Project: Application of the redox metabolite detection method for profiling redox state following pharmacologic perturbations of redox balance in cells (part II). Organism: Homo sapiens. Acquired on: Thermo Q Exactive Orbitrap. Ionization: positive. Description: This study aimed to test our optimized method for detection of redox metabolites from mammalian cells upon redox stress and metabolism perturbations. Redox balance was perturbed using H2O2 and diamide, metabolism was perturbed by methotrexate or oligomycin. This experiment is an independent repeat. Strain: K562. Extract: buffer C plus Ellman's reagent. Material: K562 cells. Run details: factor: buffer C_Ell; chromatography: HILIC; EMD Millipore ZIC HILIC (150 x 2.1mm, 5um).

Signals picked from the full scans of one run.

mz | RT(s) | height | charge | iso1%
844.581 | 730 | 8.8e4 | - | -
632.976 | 730 | 8.5e4 | - | -
157.013 | 730 | 8.3e4 | - | -
724.214 | 730 | 7.1e4 | - | -
416.985 | 730 | 7.0e4 | - | -
193.133 | 730 | 5.9e4 | - | -
532.384 | 730 | 5.7e4 | - | -
133.061 | 730 | 5.2e4 | - | -
362.984 | 733 | 8.7e5 | 1 | 8
824.970 | 733 | 2.2e5 | - | -
846.946 | 733 | 1.7e5 | - | -
364.202 | 733 | 1.6e5 | 2 | 36
360.068 | 733 | 9.8e4 | - | -
274.040 | 733 | 9.1e4 | - | -
340.062 | 733 | 8.6e4 | - | -
111.007 | 733 | 7.9e4 | - | -
384.076 | 733 | 7.3e4 | - | -
320.060 | 733 | 7.3e4 | - | -
340.018 | 733 | 6.0e4 | - | -
365.206 | 733 | 5.3e4 | - | -
238.180 | 733 | 5.2e4 | - | -
238.092 | 735 | 4.4e5 | - | -
256.029 | 735 | 3.3e5 | - | -
297.056 | 735 | 1.8e5 | - | -
710.649 | 735 | 1.4e5 | - | -
698.970 | 735 | 1.3e5 | - | -
482.934 | 735 | 1.1e5 | - | -
868.928 | 735 | 8.6e4 | - | -
230.990 | 735 | 6.6e4 | - | -
82.014 | 735 | 5.6e4 | - | -
680.997 | 735 | 5.4e4 | - | -
135.080 | 735 | 5.3e4 | - | -
621.568 | 737 | 4.4e5 | - | -
208.169 | 737 | 1.3e5 | - | -
710.219 | 739 | 6.5e5 | - | -
621.443 | 739 | 5.6e5 | - | -
464.080 | 739 | 2.1e5 | - | -
706.224 | 739 | 6.1e4 | - | -
431.383 | 739 | 5.6e4 | - | -
178.122 | 739 | 5.5e4 | - | -
